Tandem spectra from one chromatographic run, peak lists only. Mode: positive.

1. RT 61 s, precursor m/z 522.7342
mass:226.949, RelativeIntensity:100
mass:362.927, RelativeIntensity:94
mass:430.920, RelativeIntensity:64
mass:519.445, RelativeIntensity:56
mass:519.567, RelativeIntensity:54
mass:520.580, RelativeIntensity:79

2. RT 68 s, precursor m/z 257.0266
mass:134.955, RelativeIntensity:37
mass:150.952, RelativeIntensity:8
mass:165.166, RelativeIntensity:7
mass:178.945, RelativeIntensity:100
mass:179.956, RelativeIntensity:10
mass:180.942, RelativeIntensity:13
mass:189.162, RelativeIntensity:11
mass:196.957, RelativeIntensity:19
mass:197.967, RelativeIntensity:8
mass:212.970, RelativeIntensity:7

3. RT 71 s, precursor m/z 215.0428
mass:91.979, RelativeIntensity:8
mass:97.998, RelativeIntensity:9
mass:106.997, RelativeIntensity:36
mass:116.003, RelativeIntensity:22
mass:117.000, RelativeIntensity:8
mass:137.002, RelativeIntensity:100
mass:137.997, RelativeIntensity:14
mass:146.006, RelativeIntensity:72
mass:147.003, RelativeIntensity:11
mass:176.007, RelativeIntensity:30

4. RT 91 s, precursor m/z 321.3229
mass:162.973, RelativeIntensity:100
mass:163.976, RelativeIntensity:9
mass:164.970, RelativeIntensity:33
mass:166.967, RelativeIntensity:10
mass:180.984, RelativeIntensity:29
mass:181.989, RelativeIntensity:9
mass:240.987, RelativeIntensity:35
mass:241.990, RelativeIntensity:13
mass:243.981, RelativeIntensity:8
mass:258.999, RelativeIntensity:9

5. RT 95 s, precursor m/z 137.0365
mass:97.995, RelativeIntensity:32
mass:106.999, RelativeIntensity:72
mass:107.991, RelativeIntensity:6
mass:110.010, RelativeIntensity:7
mass:116.003, RelativeIntensity:100
mass:118.003, RelativeIntensity:8
mass:120.000, RelativeIntensity:7
mass:125.008, RelativeIntensity:7
mass:130.993, RelativeIntensity:6
mass:134.953, RelativeIntensity:7

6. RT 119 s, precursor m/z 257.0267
mass:119.963, RelativeIntensity:10
mass:134.953, RelativeIntensity:29
mass:150.949, RelativeIntensity:12
mass:162.977, RelativeIntensity:10
mass:176.951, RelativeIntensity:16
mass:178.095, RelativeIntensity:10
mass:178.944, RelativeIntensity:100
mass:196.958, RelativeIntensity:31
mass:219.101, RelativeIntensity:10
mass:255.119, RelativeIntensity:13

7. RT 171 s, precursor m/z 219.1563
mass:103.053, RelativeIntensity:80
mass:147.047, RelativeIntensity:87
mass:151.010, RelativeIntensity:93
mass:171.068, RelativeIntensity:100
mass:175.050, RelativeIntensity:83
mass:187.109, RelativeIntensity:92
mass:196.986, RelativeIntensity:97
mass:198.072, RelativeIntensity:85
mass:199.080, RelativeIntensity:85
mass:202.092, RelativeIntensity:98

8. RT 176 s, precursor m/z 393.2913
mass:123.080, RelativeIntensity:73
mass:149.030, RelativeIntensity:60
mass:155.080, RelativeIntensity:61
mass:194.099, RelativeIntensity:58
mass:251.128, RelativeIntensity:61
mass:263.098, RelativeIntensity:73
mass:287.124, RelativeIntensity:100
mass:317.129, RelativeIntensity:94
mass:361.159, RelativeIntensity:90
mass:391.169, RelativeIntensity:87

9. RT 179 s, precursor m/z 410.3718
mass:138.089, RelativeIntensity:100
mass:182.054, RelativeIntensity:53
mass:182.111, RelativeIntensity:53
mass:195.105, RelativeIntensity:52
mass:241.152, RelativeIntensity:85
mass:253.093, RelativeIntensity:67
mass:321.162, RelativeIntensity:64
mass:392.258, RelativeIntensity:90
mass:408.173, RelativeIntensity:92
mass:408.261, RelativeIntensity:75

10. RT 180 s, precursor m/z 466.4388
mass:159.116, RelativeIntensity:30
mass:223.147, RelativeIntensity:16
mass:225.162, RelativeIntensity:27
mass:337.251, RelativeIntensity:44
mass:412.283, RelativeIntensity:100
mass:413.288, RelativeIntensity:47
mass:430.292, RelativeIntensity:47
mass:431.302, RelativeIntensity:26
mass:449.307, RelativeIntensity:16
mass:463.230, RelativeIntensity:28

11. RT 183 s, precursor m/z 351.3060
mass:97.065, RelativeIntensity:18
mass:164.106, RelativeIntensity:18
mass:201.122, RelativeIntensity:21
mass:223.138, RelativeIntensity:21
mass:264.155, RelativeIntensity:35
mass:312.173, RelativeIntensity:19
mass:333.164, RelativeIntensity:19
mass:334.222, RelativeIntensity:19
mass:349.155, RelativeIntensity:23
mass:349.201, RelativeIntensity:100

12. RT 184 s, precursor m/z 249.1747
mass:148.931, RelativeIntensity:46
mass:165.058, RelativeIntensity:64
mass:178.087, RelativeIntensity:57
mass:193.054, RelativeIntensity:73
mass:211.090, RelativeIntensity:51
mass:221.166, RelativeIntensity:60
mass:232.132, RelativeIntensity:52
mass:233.154, RelativeIntensity:50
mass:247.094, RelativeIntensity:49
mass:247.130, RelativeIntensity:100

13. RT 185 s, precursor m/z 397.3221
mass:111.042, RelativeIntensity:52
mass:147.117, RelativeIntensity:44
mass:319.147, RelativeIntensity:45
mass:326.127, RelativeIntensity:43
mass:351.171, RelativeIntensity:48
mass:357.168, RelativeIntensity:61
mass:395.127, RelativeIntensity:71
mass:395.161, RelativeIntensity:46
mass:395.201, RelativeIntensity:100
mass:395.234, RelativeIntensity:92

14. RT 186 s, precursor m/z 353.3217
mass:91.064, RelativeIntensity:15
mass:109.065, RelativeIntensity:16
mass:146.093, RelativeIntensity:16
mass:178.050, RelativeIntensity:18
mass:187.118, RelativeIntensity:17
mass:299.697, RelativeIntensity:16
mass:335.190, RelativeIntensity:19
mass:351.135, RelativeIntensity:20
mass:351.175, RelativeIntensity:23
mass:351.213, RelativeIntensity:100

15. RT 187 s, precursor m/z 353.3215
mass:141.051, RelativeIntensity:7
mass:161.091, RelativeIntensity:7
mass:193.128, RelativeIntensity:7
mass:201.180, RelativeIntensity:7
mass:208.067, RelativeIntensity:8
mass:313.133, RelativeIntensity:7
mass:335.181, RelativeIntensity:7
mass:335.210, RelativeIntensity:7
mass:351.149, RelativeIntensity:8
mass:351.211, RelativeIntensity:100

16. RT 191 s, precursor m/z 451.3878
mass:144.080, RelativeIntensity:80
mass:180.059, RelativeIntensity:58
mass:401.230, RelativeIntensity:79
mass:403.294, RelativeIntensity:79
mass:419.250, RelativeIntensity:93
mass:420.247, RelativeIntensity:57
mass:421.245, RelativeIntensity:47
mass:431.254, RelativeIntensity:54
mass:433.259, RelativeIntensity:100
mass:449.304, RelativeIntensity:47

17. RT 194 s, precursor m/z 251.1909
mass:109.100, RelativeIntensity:61
mass:121.029, RelativeIntensity:66
mass:137.062, RelativeIntensity:59
mass:159.123, RelativeIntensity:60
mass:172.063, RelativeIntensity:55
mass:203.138, RelativeIntensity:63
mass:204.086, RelativeIntensity:59
mass:210.102, RelativeIntensity:69
mass:216.088, RelativeIntensity:58
mass:249.107, RelativeIntensity:100

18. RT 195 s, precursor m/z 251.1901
mass:122.027, RelativeIntensity:70
mass:131.085, RelativeIntensity:71
mass:133.099, RelativeIntensity:100
mass:151.119, RelativeIntensity:73
mass:172.996, RelativeIntensity:81
mass:195.183, RelativeIntensity:88
mass:215.080, RelativeIntensity:79
mass:243.120, RelativeIntensity:79
mass:249.108, RelativeIntensity:90
mass:249.141, RelativeIntensity:96

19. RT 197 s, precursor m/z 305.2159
mass:119.084, RelativeIntensity:66
mass:139.047, RelativeIntensity:60
mass:143.081, RelativeIntensity:63
mass:145.102, RelativeIntensity:90
mass:217.192, RelativeIntensity:52
mass:219.149, RelativeIntensity:53
mass:247.131, RelativeIntensity:100
mass:270.193, RelativeIntensity:48
mass:303.153, RelativeIntensity:70
mass:303.190, RelativeIntensity:86

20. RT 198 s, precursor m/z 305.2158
mass:105.070, RelativeIntensity:97
mass:109.098, RelativeIntensity:63
mass:139.073, RelativeIntensity:51
mass:229.161, RelativeIntensity:50
mass:247.130, RelativeIntensity:93
mass:251.008, RelativeIntensity:50
mass:283.086, RelativeIntensity:60
mass:287.161, RelativeIntensity:53
mass:303.156, RelativeIntensity:100
mass:303.230, RelativeIntensity:52

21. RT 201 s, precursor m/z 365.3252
mass:107.089, RelativeIntensity:37
mass:145.104, RelativeIntensity:37
mass:149.096, RelativeIntensity:39
mass:220.134, RelativeIntensity:53
mass:267.066, RelativeIntensity:46
mass:291.100, RelativeIntensity:39
mass:294.115, RelativeIntensity:39
mass:298.022, RelativeIntensity:38
mass:363.180, RelativeIntensity:58
mass:363.212, RelativeIntensity:100

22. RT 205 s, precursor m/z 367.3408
mass:110.072, RelativeIntensity:18
mass:173.141, RelativeIntensity:16
mass:222.164, RelativeIntensity:21
mass:236.118, RelativeIntensity:18
mass:269.102, RelativeIntensity:17
mass:277.101, RelativeIntensity:22
mass:278.113, RelativeIntensity:16
mass:365.194, RelativeIntensity:57
mass:365.230, RelativeIntensity:100
mass:365.355, RelativeIntensity:17

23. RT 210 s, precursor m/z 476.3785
mass:139.076, RelativeIntensity:33
mass:147.072, RelativeIntensity:32
mass:213.037, RelativeIntensity:33
mass:292.182, RelativeIntensity:77
mass:442.225, RelativeIntensity:33
mass:445.282, RelativeIntensity:37
mass:456.233, RelativeIntensity:51
mass:461.256, RelativeIntensity:41
mass:473.247, RelativeIntensity:100
mass:474.244, RelativeIntensity:37

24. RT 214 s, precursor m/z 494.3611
mass:165.058, RelativeIntensity:8
mass:171.151, RelativeIntensity:7
mass:173.059, RelativeIntensity:7
mass:186.098, RelativeIntensity:7
mass:222.042, RelativeIntensity:7
mass:278.201, RelativeIntensity:9
mass:293.154, RelativeIntensity:7
mass:369.064, RelativeIntensity:8
mass:417.204, RelativeIntensity:8
mass:492.247, RelativeIntensity:100

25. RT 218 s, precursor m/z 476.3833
mass:203.030, RelativeIntensity:34
mass:220.052, RelativeIntensity:100
mass:278.208, RelativeIntensity:32
mass:313.106, RelativeIntensity:42
mass:314.096, RelativeIntensity:53
mass:424.208, RelativeIntensity:50
mass:442.217, RelativeIntensity:73
mass:456.239, RelativeIntensity:64
mass:459.313, RelativeIntensity:30
mass:474.237, RelativeIntensity:95

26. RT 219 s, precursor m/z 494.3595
mass:157.022, RelativeIntensity:4
mass:237.039, RelativeIntensity:15
mass:278.208, RelativeIntensity:28
mass:492.250, RelativeIntensity:100

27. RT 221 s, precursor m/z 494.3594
mass:166.042, RelativeIntensity:16
mass:236.050, RelativeIntensity:21
mass:237.037, RelativeIntensity:20
mass:263.123, RelativeIntensity:15
mass:278.206, RelativeIntensity:50
mass:293.201, RelativeIntensity:16
mass:409.015, RelativeIntensity:15
mass:458.253, RelativeIntensity:19
mass:478.185, RelativeIntensity:21
mass:492.247, RelativeIntensity:100

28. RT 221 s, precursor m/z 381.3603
mass:153.023, RelativeIntensity:36
mass:196.961, RelativeIntensity:35
mass:242.175, RelativeIntensity:34
mass:253.101, RelativeIntensity:100
mass:270.125, RelativeIntensity:40
mass:293.137, RelativeIntensity:47
mass:334.179, RelativeIntensity:38
mass:350.170, RelativeIntensity:37
mass:365.239, RelativeIntensity:48
mass:379.241, RelativeIntensity:74

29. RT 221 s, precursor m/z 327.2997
mass:161.092, RelativeIntensity:100
mass:169.096, RelativeIntensity:56
mass:171.099, RelativeIntensity:56
mass:178.084, RelativeIntensity:57
mass:189.159, RelativeIntensity:85
mass:196.065, RelativeIntensity:52
mass:239.144, RelativeIntensity:52
mass:247.146, RelativeIntensity:63
mass:253.102, RelativeIntensity:56
mass:295.112, RelativeIntensity:59

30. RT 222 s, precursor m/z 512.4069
mass:183.023, RelativeIntensity:35
mass:229.077, RelativeIntensity:35
mass:260.084, RelativeIntensity:40
mass:443.017, RelativeIntensity:33
mass:450.213, RelativeIntensity:75
mass:466.218, RelativeIntensity:39
mass:493.213, RelativeIntensity:34
mass:494.216, RelativeIntensity:42
mass:509.280, RelativeIntensity:59
mass:510.231, RelativeIntensity:100

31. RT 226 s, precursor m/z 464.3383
mass:133.058, RelativeIntensity:26
mass:189.165, RelativeIntensity:30
mass:302.158, RelativeIntensity:28
mass:306.807, RelativeIntensity:26
mass:407.187, RelativeIntensity:32
mass:431.236, RelativeIntensity:28
mass:449.267, RelativeIntensity:36
mass:461.227, RelativeIntensity:35
mass:462.199, RelativeIntensity:47
mass:462.239, RelativeIntensity:100

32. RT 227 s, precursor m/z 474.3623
mass:165.052, RelativeIntensity:37
mass:187.145, RelativeIntensity:40
mass:200.078, RelativeIntensity:42
mass:307.190, RelativeIntensity:29
mass:312.100, RelativeIntensity:100
mass:314.097, RelativeIntensity:40
mass:396.172, RelativeIntensity:31
mass:405.722, RelativeIntensity:30
mass:440.222, RelativeIntensity:41
mass:454.272, RelativeIntensity:39

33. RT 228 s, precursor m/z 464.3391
mass:132.045, RelativeIntensity:25
mass:261.104, RelativeIntensity:31
mass:273.165, RelativeIntensity:28
mass:278.208, RelativeIntensity:38
mass:287.196, RelativeIntensity:31
mass:337.673, RelativeIntensity:25
mass:371.239, RelativeIntensity:25
mass:430.254, RelativeIntensity:29
mass:431.264, RelativeIntensity:27
mass:462.236, RelativeIntensity:100

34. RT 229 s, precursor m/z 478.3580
mass:176.070, RelativeIntensity:26
mass:251.125, RelativeIntensity:33
mass:278.209, RelativeIntensity:49
mass:288.042, RelativeIntensity:25
mass:402.134, RelativeIntensity:25
mass:403.236, RelativeIntensity:30
mass:411.252, RelativeIntensity:32
mass:475.242, RelativeIntensity:25
mass:476.233, RelativeIntensity:100
mass:476.329, RelativeIntensity:26

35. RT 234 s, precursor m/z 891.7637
mass:457.259, RelativeIntensity:100
mass:458.261, RelativeIntensity:31
mass:459.256, RelativeIntensity:33
mass:460.257, RelativeIntensity:9

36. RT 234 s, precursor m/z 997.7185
mass:260.090, RelativeIntensity:14
mass:295.055, RelativeIntensity:8
mass:312.066, RelativeIntensity:9
mass:336.055, RelativeIntensity:9
mass:510.221, RelativeIntensity:100
mass:511.223, RelativeIntensity:36
mass:512.219, RelativeIntensity:23
mass:513.219, RelativeIntensity:11
mass:514.239, RelativeIntensity:7
mass:561.328, RelativeIntensity:7

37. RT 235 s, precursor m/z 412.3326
mass:108.086, RelativeIntensity:11
mass:119.085, RelativeIntensity:100
mass:135.080, RelativeIntensity:21
mass:138.090, RelativeIntensity:19
mass:171.844, RelativeIntensity:10
mass:215.060, RelativeIntensity:10
mass:222.160, RelativeIntensity:16
mass:326.187, RelativeIntensity:10
mass:333.206, RelativeIntensity:11
mass:410.242, RelativeIntensity:13

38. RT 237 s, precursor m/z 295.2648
mass:101.005, RelativeIntensity:54
mass:110.039, RelativeIntensity:48
mass:140.141, RelativeIntensity:47
mass:142.129, RelativeIntensity:53
mass:214.923, RelativeIntensity:53
mass:247.067, RelativeIntensity:56
mass:270.151, RelativeIntensity:48
mass:283.056, RelativeIntensity:59
mass:293.212, RelativeIntensity:100
mass:293.249, RelativeIntensity:58

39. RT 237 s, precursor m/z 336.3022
mass:135.081, RelativeIntensity:34
mass:179.964, RelativeIntensity:37
mass:211.095, RelativeIntensity:34
mass:214.923, RelativeIntensity:34
mass:231.102, RelativeIntensity:37
mass:257.980, RelativeIntensity:60
mass:275.981, RelativeIntensity:43
mass:295.185, RelativeIntensity:100
mass:305.049, RelativeIntensity:34
mass:334.202, RelativeIntensity:34

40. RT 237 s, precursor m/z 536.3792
mass:155.001, RelativeIntensity:31
mass:166.092, RelativeIntensity:32
mass:194.078, RelativeIntensity:37
mass:249.066, RelativeIntensity:53
mass:322.033, RelativeIntensity:36
mass:400.206, RelativeIntensity:35
mass:461.297, RelativeIntensity:33
mass:476.213, RelativeIntensity:54
mass:477.217, RelativeIntensity:34
mass:478.212, RelativeIntensity:100

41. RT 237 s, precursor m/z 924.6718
mass:437.194, RelativeIntensity:37
mass:438.194, RelativeIntensity:19
mass:457.260, RelativeIntensity:30
mass:459.255, RelativeIntensity:17
mass:492.212, RelativeIntensity:20
mass:494.212, RelativeIntensity:19
mass:510.222, RelativeIntensity:29
mass:512.220, RelativeIntensity:34
mass:922.012, RelativeIntensity:100
mass:923.013, RelativeIntensity:27

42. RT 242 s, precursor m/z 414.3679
mass:110.095, RelativeIntensity:40
mass:132.080, RelativeIntensity:92
mass:149.108, RelativeIntensity:100
mass:160.073, RelativeIntensity:86
mass:161.084, RelativeIntensity:92
mass:177.103, RelativeIntensity:39
mass:233.057, RelativeIntensity:42
mass:290.211, RelativeIntensity:46
mass:366.256, RelativeIntensity:50
mass:383.272, RelativeIntensity:68

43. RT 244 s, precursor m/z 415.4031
mass:117.057, RelativeIntensity:25
mass:132.081, RelativeIntensity:30
mass:149.106, RelativeIntensity:48
mass:159.091, RelativeIntensity:24
mass:160.076, RelativeIntensity:100
mass:177.101, RelativeIntensity:37
mass:278.208, RelativeIntensity:29
mass:295.191, RelativeIntensity:22
mass:340.175, RelativeIntensity:42
mass:383.266, RelativeIntensity:29

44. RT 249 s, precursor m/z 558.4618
mass:134.060, RelativeIntensity:27
mass:139.036, RelativeIntensity:26
mass:278.204, RelativeIntensity:46
mass:294.178, RelativeIntensity:26
mass:345.200, RelativeIntensity:100
mass:389.196, RelativeIntensity:40
mass:416.229, RelativeIntensity:26
mass:484.237, RelativeIntensity:30
mass:502.253, RelativeIntensity:75
mass:503.252, RelativeIntensity:27

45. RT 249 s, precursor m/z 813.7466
mass:278.205, RelativeIntensity:6
mass:287.173, RelativeIntensity:9
mass:345.202, RelativeIntensity:16
mass:389.187, RelativeIntensity:6
mass:484.240, RelativeIntensity:7
mass:502.249, RelativeIntensity:12
mass:503.254, RelativeIntensity:6
mass:558.315, RelativeIntensity:100
mass:559.317, RelativeIntensity:36
mass:560.322, RelativeIntensity:10

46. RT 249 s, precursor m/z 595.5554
mass:262.146, RelativeIntensity:8
mass:278.208, RelativeIntensity:8
mass:280.157, RelativeIntensity:6
mass:294.172, RelativeIntensity:27
mass:312.183, RelativeIntensity:29
mass:330.197, RelativeIntensity:5
mass:340.179, RelativeIntensity:100
mass:341.182, RelativeIntensity:38
mass:358.188, RelativeIntensity:11
mass:593.294, RelativeIntensity:7

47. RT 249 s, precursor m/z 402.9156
mass:201.126, RelativeIntensity:6
mass:222.149, RelativeIntensity:5
mass:243.171, RelativeIntensity:13
mass:244.180, RelativeIntensity:8
mass:253.194, RelativeIntensity:5
mass:259.187, RelativeIntensity:10
mass:275.200, RelativeIntensity:100
mass:275.702, RelativeIntensity:26
mass:276.203, RelativeIntensity:13
mass:280.157, RelativeIntensity:7

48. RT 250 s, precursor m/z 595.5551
mass:262.147, RelativeIntensity:11
mass:278.208, RelativeIntensity:20
mass:279.215, RelativeIntensity:7
mass:280.155, RelativeIntensity:11
mass:294.172, RelativeIntensity:15
mass:312.182, RelativeIntensity:40
mass:340.178, RelativeIntensity:100
mass:341.182, RelativeIntensity:24
mass:358.188, RelativeIntensity:13
mass:593.291, RelativeIntensity:13

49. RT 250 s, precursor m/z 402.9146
mass:189.162, RelativeIntensity:11
mass:210.076, RelativeIntensity:11
mass:224.149, RelativeIntensity:11
mass:243.173, RelativeIntensity:27
mass:259.187, RelativeIntensity:27
mass:275.199, RelativeIntensity:100
mass:275.701, RelativeIntensity:42
mass:276.705, RelativeIntensity:12
mass:295.109, RelativeIntensity:12
mass:312.182, RelativeIntensity:14

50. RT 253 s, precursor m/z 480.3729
mass:145.102, RelativeIntensity:20
mass:278.208, RelativeIntensity:22
mass:289.178, RelativeIntensity:16
mass:380.202, RelativeIntensity:26
mass:400.238, RelativeIntensity:17
mass:430.252, RelativeIntensity:19
mass:434.206, RelativeIntensity:15
mass:452.261, RelativeIntensity:17
mass:477.228, RelativeIntensity:25
mass:478.233, RelativeIntensity:100

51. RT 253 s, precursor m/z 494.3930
mass:184.098, RelativeIntensity:14
mass:227.138, RelativeIntensity:14
mass:236.138, RelativeIntensity:14
mass:288.084, RelativeIntensity:17
mass:290.119, RelativeIntensity:14
mass:399.092, RelativeIntensity:17
mass:410.130, RelativeIntensity:15
mass:463.283, RelativeIntensity:15
mass:472.234, RelativeIntensity:14
mass:492.212, RelativeIntensity:100

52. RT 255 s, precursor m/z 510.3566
mass:260.082, RelativeIntensity:44
mass:278.208, RelativeIntensity:37
mass:336.059, RelativeIntensity:47
mass:380.404, RelativeIntensity:36
mass:463.230, RelativeIntensity:42
mass:492.219, RelativeIntensity:39
mass:507.339, RelativeIntensity:37
mass:508.223, RelativeIntensity:100
mass:508.260, RelativeIntensity:100
mass:508.328, RelativeIntensity:50

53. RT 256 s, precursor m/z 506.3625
mass:197.117, RelativeIntensity:66
mass:229.116, RelativeIntensity:100
mass:229.966, RelativeIntensity:67
mass:250.107, RelativeIntensity:81
mass:278.084, RelativeIntensity:73
mass:286.084, RelativeIntensity:88
mass:295.195, RelativeIntensity:68
mass:319.188, RelativeIntensity:85
mass:346.390, RelativeIntensity:75
mass:495.858, RelativeIntensity:71

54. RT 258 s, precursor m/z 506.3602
mass:241.154, RelativeIntensity:52
mass:278.201, RelativeIntensity:66
mass:306.086, RelativeIntensity:54
mass:308.062, RelativeIntensity:63
mass:343.680, RelativeIntensity:54
mass:364.123, RelativeIntensity:55
mass:368.048, RelativeIntensity:60
mass:377.100, RelativeIntensity:52
mass:407.154, RelativeIntensity:54
mass:504.255, RelativeIntensity:100

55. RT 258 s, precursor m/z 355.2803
mass:111.041, RelativeIntensity:22
mass:129.056, RelativeIntensity:25
mass:162.996, RelativeIntensity:22
mass:204.097, RelativeIntensity:24
mass:251.131, RelativeIntensity:20
mass:278.209, RelativeIntensity:62
mass:279.200, RelativeIntensity:22
mass:288.921, RelativeIntensity:33
mass:318.089, RelativeIntensity:21
mass:353.231, RelativeIntensity:100

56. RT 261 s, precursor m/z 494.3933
mass:278.205, RelativeIntensity:41
mass:407.202, RelativeIntensity:36
mass:434.747, RelativeIntensity:37
mass:436.757, RelativeIntensity:35
mass:450.292, RelativeIntensity:35
mass:462.234, RelativeIntensity:44
mass:466.232, RelativeIntensity:41
mass:491.293, RelativeIntensity:38
mass:492.212, RelativeIntensity:50
mass:492.247, RelativeIntensity:100

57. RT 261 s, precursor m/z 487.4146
mass:134.023, RelativeIntensity:53
mass:182.038, RelativeIntensity:53
mass:183.017, RelativeIntensity:75
mass:246.158, RelativeIntensity:56
mass:286.082, RelativeIntensity:100
mass:312.097, RelativeIntensity:100
mass:313.110, RelativeIntensity:61
mass:320.368, RelativeIntensity:56
mass:456.247, RelativeIntensity:61
mass:468.240, RelativeIntensity:59

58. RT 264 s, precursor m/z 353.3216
mass:105.001, RelativeIntensity:34
mass:175.109, RelativeIntensity:39
mass:222.118, RelativeIntensity:40
mass:223.097, RelativeIntensity:100
mass:234.040, RelativeIntensity:40
mass:263.119, RelativeIntensity:42
mass:274.097, RelativeIntensity:55
mass:277.155, RelativeIntensity:29
mass:314.026, RelativeIntensity:40
mass:351.210, RelativeIntensity:56

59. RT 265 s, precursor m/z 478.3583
mass:278.207, RelativeIntensity:40
mass:315.135, RelativeIntensity:25
mass:383.183, RelativeIntensity:18
mass:426.251, RelativeIntensity:23
mass:475.235, RelativeIntensity:20
mass:475.291, RelativeIntensity:47
mass:476.242, RelativeIntensity:100
mass:476.294, RelativeIntensity:32

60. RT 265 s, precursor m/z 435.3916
mass:144.080, RelativeIntensity:100
mass:145.087, RelativeIntensity:27
mass:149.093, RelativeIntensity:27
mass:150.094, RelativeIntensity:19
mass:162.101, RelativeIntensity:36
mass:180.058, RelativeIntensity:84
mass:182.060, RelativeIntensity:34
mass:185.041, RelativeIntensity:22
mass:402.265, RelativeIntensity:20
mass:427.209, RelativeIntensity:19

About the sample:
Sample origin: Cyanobacteria
MS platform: maXis
Preparation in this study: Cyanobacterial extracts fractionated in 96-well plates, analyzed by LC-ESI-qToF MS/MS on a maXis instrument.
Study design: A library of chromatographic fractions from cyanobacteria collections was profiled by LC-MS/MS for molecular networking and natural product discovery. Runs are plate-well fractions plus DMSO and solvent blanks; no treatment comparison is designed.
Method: LC-ESI-qToF MS/MS, maXis
Title: Cyanobacteria
